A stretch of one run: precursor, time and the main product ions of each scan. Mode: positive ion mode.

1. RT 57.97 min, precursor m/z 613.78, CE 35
197.1559 58 / 381.3068 31 / 382.8470 19 / 456.3766 22 / 515.3756 35 / 539.5297 34 / 551.2202 16 / 567.0872 74 / 568.3410 76 / 576.8345 30 / 593.3045 25 / 595.1063 100 / 596.3553 42 / 604.6223 64

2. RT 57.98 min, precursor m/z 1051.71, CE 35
492.3235 21 / 729.0798 14 / 740.5715 19 / 897.2134 30 / 969.5806 16 / 993.3019 44 / 1009.1404 20 / 1020.0490 100 / 1042.5522 10

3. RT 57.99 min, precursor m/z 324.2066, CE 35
268.1608 100

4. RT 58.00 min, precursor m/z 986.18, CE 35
496.0546 40 / 731.6636 9 / 839.5887 8 / 866.6769 7 / 867.8044 100 / 888.3398 22 / 925.2002 8 / 925.9185 14 / 929.6099 14 / 936.9905 32 / 937.6178 9 / 950.3461 72 / 965.8226 64 / 968.4819 25

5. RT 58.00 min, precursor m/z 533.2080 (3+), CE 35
479.3157 100 / 718.4422 7

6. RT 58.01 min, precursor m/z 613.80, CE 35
345.1990 66 / 367.2295 100 / 375.6939 22 / 416.9998 19 / 434.1575 32 / 496.2042 23 / 517.9053 46 / 544.4992 17 / 557.0560 23 / 567.6932 35 / 578.1819 19 / 591.4069 19 / 595.3042 29 / 596.6083 76

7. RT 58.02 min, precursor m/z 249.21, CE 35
114.9422 28 / 117.0836 7 / 172.9971 100 / 175.0361 7 / 221.2417 5 / 231.0350 17

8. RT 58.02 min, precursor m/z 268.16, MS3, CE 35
212.0463 100 / 252.2983 5

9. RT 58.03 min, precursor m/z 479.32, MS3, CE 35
286.1038 19 / 367.2707 100 / 401.2845 27 / 407.8492 9 / 428.8123 60 / 447.8770 32

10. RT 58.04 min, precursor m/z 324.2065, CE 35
268.1592 100

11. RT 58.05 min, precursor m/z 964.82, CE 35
520.3644 13 / 574.6560 14 / 723.5339 18 / 744.7257 13 / 837.5913 15 / 853.9411 38 / 888.3754 19 / 896.4944 19 / 901.3508 23 / 911.2697 15 / 920.1674 100 / 920.8331 14 / 933.2415 14 / 935.0304 25

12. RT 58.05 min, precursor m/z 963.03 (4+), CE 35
905.5862 40 / 1769.3678 51 / 1895.0808 65 / 1936.5485 37 / 1952.9543 61 / 1958.9231 100 / 1962.3085 42 / 1972.6082 67 / 1977.1320 86 / 1978.0311 56 / 1983.4923 76 / 1984.7097 78 / 1988.8251 43 / 1996.9264 39

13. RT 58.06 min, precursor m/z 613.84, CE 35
213.9898 25 / 339.1550 13 / 382.3438 16 / 401.2399 26 / 415.0646 33 / 455.1950 25 / 525.2284 35 / 552.3116 15 / 560.4062 37 / 567.8824 20 / 575.0698 61 / 577.0633 97 / 579.3217 19 / 595.2525 100

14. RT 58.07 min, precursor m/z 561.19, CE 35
287.3560 46 / 349.1086 21 / 430.0391 55 / 441.1675 34 / 469.0610 82 / 492.3953 84 / 497.1023 11 / 506.8671 69 / 525.1163 55 / 543.2189 100 / 547.1666 20 / 551.4755 45 / 552.4041 12

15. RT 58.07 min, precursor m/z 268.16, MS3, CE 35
212.1264 100 / 252.1284 7

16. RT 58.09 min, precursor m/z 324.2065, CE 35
268.1770 100

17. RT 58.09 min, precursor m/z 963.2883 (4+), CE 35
898.8681 20 / 900.3831 28 / 934.1118 48 / 1036.9957 34 / 1137.3823 45 / 1207.2235 43 / 1902.4637 26 / 1917.5906 21 / 1925.9240 28 / 1948.3036 24 / 1970.6908 100 / 1971.8639 57 / 1975.2196 36 / 1983.3694 55

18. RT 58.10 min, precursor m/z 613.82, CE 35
389.7581 65 / 396.4026 28 / 423.1340 24 / 455.1376 33 / 470.9177 35 / 522.8514 25 / 541.4012 91 / 560.3310 29 / 567.3866 39 / 577.2071 34 / 581.9693 25 / 593.9955 27 / 595.4766 100 / 605.6761 80

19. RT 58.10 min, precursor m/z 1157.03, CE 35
475.6808 46 / 795.5612 29 / 809.4987 22 / 898.9244 33 / 933.7056 43 / 989.5289 49 / 1038.0273 42 / 1046.0773 32 / 1105.1296 24 / 1119.9219 73 / 1132.6553 100 / 1134.3018 52 / 1137.4889 56 / 1140.4242 19

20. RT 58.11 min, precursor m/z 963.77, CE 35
625.5317 4 / 728.2105 5 / 742.3774 5 / 790.1022 5 / 797.5209 13 / 862.8740 7 / 866.7009 6 / 891.4876 13 / 898.7729 12 / 900.2322 50 / 919.3477 37 / 933.9232 100 / 934.7178 8 / 946.1229 12

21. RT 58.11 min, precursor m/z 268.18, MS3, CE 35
212.0611 100 / 252.2215 7

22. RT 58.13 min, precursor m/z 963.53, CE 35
391.4004 13 / 488.4689 12 / 528.5348 20 / 576.6797 25 / 577.9708 8 / 731.0735 11 / 810.4246 14 / 853.2944 49 / 898.4854 29 / 900.0579 41 / 905.3809 22 / 913.2140 34 / 919.7109 28 / 933.9105 100

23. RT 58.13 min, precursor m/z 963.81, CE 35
633.0729 12 / 668.7697 8 / 742.5732 8 / 748.7394 9 / 788.3975 6 / 845.9623 6 / 862.5762 6 / 898.7446 6 / 900.3926 27 / 905.7278 25 / 906.7196 6 / 919.5923 42 / 934.0115 100 / 937.1426 8

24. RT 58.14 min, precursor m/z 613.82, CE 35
225.9468 42 / 413.2844 28 / 424.9205 48 / 433.5010 30 / 515.0270 38 / 552.2014 29 / 553.7308 33 / 555.8930 39 / 570.2697 24 / 583.7957 88 / 586.7597 30 / 595.2177 84 / 596.4439 100 / 597.1564 28

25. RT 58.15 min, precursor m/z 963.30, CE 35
441.3983 7 / 548.2773 13 / 742.5051 15 / 753.7264 7 / 837.3312 12 / 856.8588 8 / 861.4199 5 / 900.6204 12 / 919.4477 100 / 921.4185 5 / 933.7758 38 / 936.1219 8 / 937.5622 5 / 945.9822 13

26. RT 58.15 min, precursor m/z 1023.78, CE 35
384.2734 31 / 528.7362 87 / 640.5969 93 / 737.4010 54 / 867.8153 100 / 891.6714 19 / 898.5519 84 / 925.5231 26

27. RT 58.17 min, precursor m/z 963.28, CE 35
447.0901 13 / 576.4370 11 / 633.6176 7 / 639.2371 9 / 742.1185 6 / 900.5039 29 / 919.3427 17 / 929.5662 5 / 933.9481 100 / 936.8058 16 / 940.4780 52 / 941.4260 13

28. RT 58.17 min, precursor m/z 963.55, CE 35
518.3318 30 / 649.4017 26 / 685.4119 21 / 711.4378 42 / 731.3848 28 / 754.3819 73 / 877.8638 36 / 900.0712 100 / 905.5956 34 / 910.6336 27 / 919.4825 62 / 926.1440 63 / 933.6453 75 / 934.2947 81

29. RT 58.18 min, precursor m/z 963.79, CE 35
548.4436 11 / 615.8167 6 / 673.1419 7 / 753.9363 8 / 799.2115 8 / 851.6962 17 / 886.8962 7 / 900.3463 42 / 901.1875 18 / 905.5296 9 / 919.4597 28 / 927.3804 8 / 934.0769 100 / 934.9187 15

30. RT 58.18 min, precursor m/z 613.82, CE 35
380.7977 8 / 475.1998 52 / 498.3072 29 / 499.2593 16 / 515.0535 13 / 530.0179 30 / 533.0065 16 / 552.6108 8 / 568.6131 11 / 578.9399 9 / 581.0822 19 / 595.2776 100 / 596.4664 16 / 598.4182 7

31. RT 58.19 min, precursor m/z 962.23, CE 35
341.3197 10 / 459.1732 13 / 565.4378 31 / 792.5433 45 / 812.7613 13 / 891.3738 8 / 909.0936 97 / 918.9180 100 / 923.8000 21 / 934.4396 29 / 944.0737 21

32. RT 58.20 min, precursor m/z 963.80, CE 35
547.9294 12 / 633.0991 11 / 743.0250 10 / 812.7861 10 / 830.9689 9 / 856.5890 10 / 867.1316 15 / 890.8203 15 / 898.4538 15 / 900.3932 97 / 905.7045 26 / 919.5406 100 / 934.0895 97 / 934.9642 10

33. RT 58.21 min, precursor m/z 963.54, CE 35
730.9476 31 / 742.8114 16 / 787.8000 13 / 797.6900 31 / 848.7299 12 / 857.4066 11 / 898.6586 24 / 900.1850 100 / 905.8357 15 / 913.7562 16 / 919.9533 44 / 921.7694 11 / 934.0456 90 / 934.8969 36

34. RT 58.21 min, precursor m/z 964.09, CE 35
405.3698 18 / 731.4622 11 / 743.4006 12 / 797.6038 17 / 842.6243 11 / 865.7509 10 / 899.7047 11 / 900.4593 20 / 905.6486 18 / 910.3472 21 / 919.9982 30 / 920.7977 12 / 930.4243 20 / 934.4969 100

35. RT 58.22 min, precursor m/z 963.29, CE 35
574.7113 13 / 632.9446 46 / 682.9718 6 / 742.4455 10 / 781.8751 16 / 827.3159 7 / 864.6252 14 / 877.2552 34 / 898.8924 22 / 900.5219 85 / 913.8370 98 / 919.3055 7 / 934.0472 100 / 944.4976 7

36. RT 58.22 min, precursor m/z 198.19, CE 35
73.8962 14 / 99.9559 16 / 107.0546 100 / 110.9382 31 / 113.9709 28 / 120.9546 82 / 124.9901 12 / 127.9897 22 / 135.0321 31 / 141.9708 29 / 156.9578 16 / 163.0258 25 / 179.9591 51 / 188.8679 31

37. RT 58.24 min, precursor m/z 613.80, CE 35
347.1415 14 / 465.4332 22 / 499.1930 12 / 513.4333 27 / 517.3219 17 / 523.2586 25 / 539.5485 52 / 548.3200 17 / 559.7899 14 / 567.1725 17 / 577.2131 13 / 595.2610 57 / 596.2818 100 / 597.5754 35

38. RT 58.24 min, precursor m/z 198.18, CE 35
69.0099 36 / 80.9967 67 / 83.0274 81 / 95.0444 72 / 96.9700 74 / 100.0641 30 / 107.0599 52 / 108.9207 41 / 110.9419 53 / 114.1069 38 / 120.9481 40 / 128.0379 32 / 180.0342 100 / 181.1586 32

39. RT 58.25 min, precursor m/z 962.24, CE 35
407.5467 100 / 815.4510 41 / 917.8572 27

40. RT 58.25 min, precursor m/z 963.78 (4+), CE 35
900.5231 29 / 905.7067 16 / 919.2315 27 / 934.1417 70 / 1036.6949 28 / 1137.4136 34 / 1207.3801 84 / 1208.1593 20 / 1907.8978 19 / 1960.2131 27 / 1976.8925 17 / 1983.9393 100 / 1993.5087 31 / 1995.1429 30

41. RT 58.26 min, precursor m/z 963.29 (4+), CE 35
900.7283 6 / 919.3178 7 / 933.9081 22 / 1137.1421 24 / 1147.4603 6 / 1207.0640 20 / 1258.4407 7 / 1918.3334 10 / 1939.6946 12 / 1956.3514 7 / 1964.5613 7 / 1974.4510 15 / 1980.6965 8 / 1996.3108 100

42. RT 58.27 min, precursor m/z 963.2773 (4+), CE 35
905.7125 30 / 915.5102 28 / 919.1108 24 / 933.9261 44 / 1207.3289 41 / 1907.7726 42 / 1921.3621 100 / 1962.4242 29 / 1975.0764 40 / 1977.4388 30 / 1983.0110 35 / 1985.5697 28 / 1991.4792 59 / 1996.5754 54

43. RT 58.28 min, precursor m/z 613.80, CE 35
201.0309 14 / 262.2648 23 / 438.9412 35 / 445.3292 16 / 465.3255 38 / 515.3731 54 / 537.6188 28 / 540.4950 20 / 569.1523 41 / 571.9875 17 / 595.0170 58 / 596.1301 100 / 597.6566 41 / 602.9283 41

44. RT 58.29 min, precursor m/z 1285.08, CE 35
713.4304 30 / 801.9347 23 / 807.6508 22 / 1057.7805 16 / 1094.9487 21 / 1103.4116 18 / 1120.8311 50 / 1131.3851 46 / 1152.1444 19 / 1200.3053 33 / 1207.8431 79 / 1228.8958 100 / 1238.6793 21 / 1245.3741 33

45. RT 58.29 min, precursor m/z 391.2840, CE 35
122.8523 28 / 149.9836 55 / 166.8810 61 / 221.1682 50 / 231.0320 26 / 261.1833 90 / 261.8202 36 / 279.1657 28 / 280.0270 100 / 325.2293 53 / 343.2366 26 / 356.9416 89 / 374.3159 79 / 375.1067 76

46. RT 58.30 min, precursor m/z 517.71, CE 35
199.8171 58 / 242.9349 43 / 295.1232 28 / 303.1555 26 / 323.1707 26 / 371.1643 39 / 427.1669 26 / 443.0227 48 / 451.7303 31 / 456.5306 32 / 461.5140 59 / 499.4042 100 / 500.3276 72 / 502.9620 40

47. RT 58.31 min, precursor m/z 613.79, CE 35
329.4061 13 / 383.0541 15 / 429.1489 23 / 430.1948 22 / 435.2177 18 / 471.5613 32 / 475.9231 15 / 477.4064 14 / 540.2000 15 / 567.9499 15 / 569.3184 23 / 579.6586 100 / 594.0937 14 / 595.3538 19

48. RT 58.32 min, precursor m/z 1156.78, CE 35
706.3456 20 / 798.4280 10 / 843.3793 13 / 902.8032 9 / 989.2079 22 / 1014.2366 11 / 1021.0503 55 / 1103.5901 61 / 1121.5500 17 / 1122.7922 100 / 1134.7798 51 / 1139.8705 58 / 1148.3025 20

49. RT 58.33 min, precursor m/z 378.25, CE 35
155.0323 7 / 187.0186 15 / 199.0362 19 / 231.0870 18 / 266.0339 9 / 288.8598 28 / 329.1786 25 / 332.6546 11 / 342.3881 24 / 343.2422 32 / 347.0917 18 / 360.0987 36 / 361.0155 100 / 362.2781 10

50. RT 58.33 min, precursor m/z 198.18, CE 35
78.9641 27 / 80.9460 17 / 82.9526 98 / 85.9516 28 / 97.0618 100 / 107.0650 16 / 109.0215 19 / 110.9508 50 / 114.0593 20 / 121.0639 73 / 124.8934 39 / 156.0302 32 / 163.1630 17 / 180.0339 47

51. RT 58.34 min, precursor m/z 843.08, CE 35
278.0249 12 / 395.0490 65 / 413.0912 100 / 534.2334 26 / 539.1821 16 / 744.3572 51 / 757.5919 28 / 803.5962 85 / 807.3630 39 / 824.7562 27 / 825.5279 40

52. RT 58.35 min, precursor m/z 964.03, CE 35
461.6571 6 / 730.9035 7 / 742.3547 12 / 781.0162 8 / 853.7976 7 / 862.9424 14 / 867.7288 8 / 900.0250 6 / 900.9050 12 / 906.0663 25 / 919.4685 30 / 920.2094 24 / 934.2744 100 / 943.2123 7

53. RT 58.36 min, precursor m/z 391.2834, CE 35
149.0784 100 / 149.8917 23 / 151.0522 27 / 164.9810 24 / 166.9179 31 / 181.0965 25 / 183.0911 14 / 261.2028 41 / 280.0500 42 / 292.0059 18 / 325.0494 32 / 342.9140 71 / 374.3005 35 / 375.1648 17

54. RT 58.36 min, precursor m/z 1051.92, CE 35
442.6647 17 / 690.6064 18 / 731.5020 9 / 866.2018 6 / 934.3794 59 / 974.4305 40 / 1020.3087 100 / 1033.4515 10 / 1037.6521 72

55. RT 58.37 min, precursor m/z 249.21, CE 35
100.8955 4 / 114.9161 30 / 116.9147 9 / 172.9684 100 / 174.9897 7 / 231.1703 13

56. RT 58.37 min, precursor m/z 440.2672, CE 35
177.0834 45 / 194.9995 43 / 239.0240 29 / 283.1974 41 / 312.7603 34 / 326.1839 39 / 333.0620 29 / 366.3362 85 / 373.3937 62 / 381.3244 46 / 386.8669 50 / 401.9727 100 / 405.0535 89 / 426.5243 47

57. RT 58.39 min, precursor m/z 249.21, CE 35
114.9629 25 / 116.9769 8 / 172.8872 100 / 174.9332 7 / 230.9861 14

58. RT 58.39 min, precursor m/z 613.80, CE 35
234.7337 14 / 271.3150 41 / 409.8477 32 / 475.4113 61 / 503.8595 100 / 514.3074 30 / 516.3962 27 / 535.1360 21 / 560.0939 43 / 591.6035 83 / 596.6225 40

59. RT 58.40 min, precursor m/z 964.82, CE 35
619.9237 15 / 765.4097 29 / 836.4825 15 / 841.1928 12 / 843.1769 14 / 901.1204 27 / 906.6346 15 / 918.5504 46 / 919.9164 73 / 923.3442 16 / 934.7409 100 / 935.4019 47 / 940.7681 35 / 952.3767 14

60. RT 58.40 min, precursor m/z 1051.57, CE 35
388.6843 76 / 503.8356 68 / 575.9865 100 / 901.5614 76 / 1023.4366 68

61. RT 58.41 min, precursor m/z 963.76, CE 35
489.4367 10 / 576.7321 15 / 672.6667 14 / 731.1568 10 / 742.4681 10 / 829.9268 9 / 846.3934 13 / 900.5666 18 / 901.1928 10 / 905.9905 48 / 919.3085 27 / 921.6392 8 / 926.9161 10 / 934.0324 100

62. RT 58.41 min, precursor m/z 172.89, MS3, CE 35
115.1119 47 / 117.0171 100

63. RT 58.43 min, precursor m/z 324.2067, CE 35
268.1738 100

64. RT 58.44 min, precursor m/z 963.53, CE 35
441.5162 13 / 548.4952 10 / 688.7354 16 / 742.4507 19 / 760.5093 9 / 804.9910 11 / 834.6785 13 / 846.7966 16 / 900.5120 32 / 905.6586 22 / 919.5811 94 / 926.9598 33 / 934.0491 100 / 936.1254 47

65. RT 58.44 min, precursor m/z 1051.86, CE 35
309.8300 12 / 340.3761 34 / 468.0089 25 / 756.0501 87 / 876.4363 51 / 928.3206 18 / 975.1133 21 / 1014.7549 30 / 1016.1964 6 / 1020.4512 43 / 1032.7161 10 / 1042.7485 100

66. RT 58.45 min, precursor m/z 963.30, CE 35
530.5366 10 / 605.9216 32 / 633.9024 5 / 668.8115 11 / 730.9990 11 / 742.5190 18 / 779.4918 11 / 912.6388 23 / 919.3539 44 / 922.1018 36 / 926.5988 6 / 933.8704 100 / 935.4183 8

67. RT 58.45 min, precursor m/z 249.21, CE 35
116.9744 5 / 172.9745 100 / 175.0588 15 / 231.1342 23

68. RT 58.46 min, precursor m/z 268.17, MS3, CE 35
212.0983 100 / 252.1490 12

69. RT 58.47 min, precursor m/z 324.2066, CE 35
268.1462 100

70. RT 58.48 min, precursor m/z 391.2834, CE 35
149.0480 91 / 150.0291 35 / 167.0743 79 / 168.1867 15 / 195.1119 17 / 222.2633 23 / 261.2672 30 / 280.1368 80 / 325.1447 23 / 343.1686 100 / 356.0941 28 / 356.9415 34 / 367.8692 25 / 374.2285 55

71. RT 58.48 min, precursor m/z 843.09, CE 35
345.5679 45 / 526.4448 100 / 824.7352 29

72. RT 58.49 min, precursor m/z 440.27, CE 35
141.0018 19 / 221.2456 18 / 338.1753 22 / 339.9366 16 / 356.3376 24 / 368.1209 29 / 386.3293 24 / 387.1396 34 / 391.4225 21 / 394.6547 85 / 397.3708 21 / 403.7230 29 / 404.9584 19 / 422.4711 100

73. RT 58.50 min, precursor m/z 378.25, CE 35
145.0660 26 / 155.0768 15 / 216.2467 12 / 272.1021 15 / 289.1398 19 / 314.9540 12 / 317.1065 14 / 321.3688 12 / 329.3018 39 / 342.9733 17 / 346.9944 19 / 349.6994 17 / 361.2751 100 / 362.4215 22

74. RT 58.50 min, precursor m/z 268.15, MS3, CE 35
212.0448 100 / 252.1112 6

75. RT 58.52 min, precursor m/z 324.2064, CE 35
268.1604 100

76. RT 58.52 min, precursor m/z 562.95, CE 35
282.0548 65 / 321.2637 53 / 348.8693 68 / 363.4266 49 / 377.2724 48 / 381.3777 42 / 420.9628 42 / 441.2863 100 / 502.4648 36 / 508.9230 38 / 517.4203 51 / 527.0278 47 / 544.4741 72 / 545.3074 65

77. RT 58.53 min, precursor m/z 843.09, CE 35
492.8534 11 / 688.6833 33 / 692.5026 100 / 705.2181 47 / 749.9264 49 / 825.5269 68

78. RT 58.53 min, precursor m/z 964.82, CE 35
556.3467 9 / 654.1220 16 / 732.2858 14 / 778.7246 16 / 901.2736 13 / 918.9077 51 / 920.2319 23 / 921.0805 10 / 930.3545 13 / 934.9083 100 / 937.2064 17 / 944.0977 17 / 946.5115 10 / 947.1260 17

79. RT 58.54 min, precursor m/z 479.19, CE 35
268.3054 27 / 286.0132 38 / 316.9823 16 / 331.9529 18 / 333.3705 21 / 401.3848 85 / 405.7884 29 / 418.9810 100 / 423.4337 16 / 441.3778 18 / 447.1640 29 / 457.3637 25 / 461.2566 100 / 466.3888 23

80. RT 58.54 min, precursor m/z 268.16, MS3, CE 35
212.1109 100 / 252.1746 8

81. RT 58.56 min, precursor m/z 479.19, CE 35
257.2679 13 / 286.1359 24 / 366.7405 100 / 383.2576 42 / 401.1116 18 / 415.9006 12 / 419.3250 20 / 426.3439 17 / 433.7106 24 / 443.3276 12 / 447.1937 15 / 461.2574 87 / 462.1723 18 / 466.9489 30

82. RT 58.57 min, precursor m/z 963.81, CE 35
489.1316 4 / 548.5032 4 / 742.5079 6 / 797.2182 6 / 843.9089 5 / 854.1100 7 / 856.5751 10 / 863.1215 9 / 865.6055 6 / 900.4858 30 / 902.3027 7 / 905.9098 12 / 919.5462 26 / 934.1392 100

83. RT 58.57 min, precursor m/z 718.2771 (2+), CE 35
268.0496 29 / 509.3978 30 / 511.6653 17 / 571.2309 60 / 615.5042 18 / 687.7455 100 / 697.6627 23 / 732.2621 52 / 798.0828 29 / 856.4160 69 / 865.4215 24 / 985.3979 30 / 1089.5037 20 / 1150.5441 53

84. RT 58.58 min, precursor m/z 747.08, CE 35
460.4979 72 / 597.5169 49 / 627.2213 33 / 655.1757 66 / 656.4528 100 / 703.4539 28 / 708.0433 16

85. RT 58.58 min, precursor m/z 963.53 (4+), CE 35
797.2547 36 / 900.2607 46 / 919.3782 53 / 933.8497 76 / 1028.7639 38 / 1137.1207 66 / 1207.4581 88 / 1378.6969 29 / 1677.6100 33 / 1923.9153 63 / 1933.7535 37 / 1969.3220 67 / 1988.9564 36 / 1992.9685 100

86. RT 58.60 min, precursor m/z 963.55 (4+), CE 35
905.8361 9 / 933.9573 42 / 941.6019 10 / 980.3589 15 / 984.3665 14 / 985.1298 8 / 1036.8988 14 / 1137.2510 37 / 1207.3270 34 / 1932.4348 47 / 1979.7682 17 / 1990.3976 11 / 1993.0219 100 / 1999.3451 47

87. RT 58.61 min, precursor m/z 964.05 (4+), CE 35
900.5952 12 / 919.2222 10 / 934.2619 45 / 1037.0613 24 / 1137.5696 22 / 1207.3210 17 / 1208.1213 18 / 1941.8265 9 / 1978.1945 10 / 1983.5109 100 / 1988.6556 49 / 1989.7277 18 / 1990.9052 10 / 1999.8827 13

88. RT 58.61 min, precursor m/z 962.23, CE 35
284.9340 14 / 640.5926 16 / 696.8522 52 / 736.9261 29 / 754.6349 100 / 794.9034 42 / 846.0161 26 / 849.5952 14 / 860.0566 26 / 920.7216 21 / 942.9892 17 / 944.1898 31 / 945.0256 42 / 947.0816 17

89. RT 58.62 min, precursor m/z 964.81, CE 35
275.7480 35 / 517.9152 32 / 633.5224 31 / 733.3125 47 / 830.2937 57 / 867.9289 48 / 877.3986 49 / 878.2781 84 / 901.4633 31 / 906.5374 55 / 919.7956 82 / 935.0157 100 / 948.6201 59 / 958.6860 62

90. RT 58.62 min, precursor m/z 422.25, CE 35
205.1462 26 / 239.2297 15 / 265.3115 24 / 311.2982 21 / 324.6870 16 / 351.1284 26 / 352.1071 42 / 355.4139 41 / 369.2490 17 / 373.2831 75 / 386.9028 20 / 390.9825 37 / 403.9600 84 / 405.0334 100

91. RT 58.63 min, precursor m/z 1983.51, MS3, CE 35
1873.4695 8 / 1877.4275 100 / 1882.6228 8 / 1895.6313 40 / 1924.4016 8 / 1936.7905 17 / 1940.2935 16 / 1944.0286 77 / 1955.4348 17 / 1959.3289 22 / 1961.2153 40 / 1962.6523 18 / 1964.9119 9 / 1971.0845 12

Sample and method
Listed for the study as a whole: food metagenome, blank sample
Instrument: LTQ-FT (Thermo Fisher Scientific)
Run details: food: Yogurt; organism: food metagenome
Project: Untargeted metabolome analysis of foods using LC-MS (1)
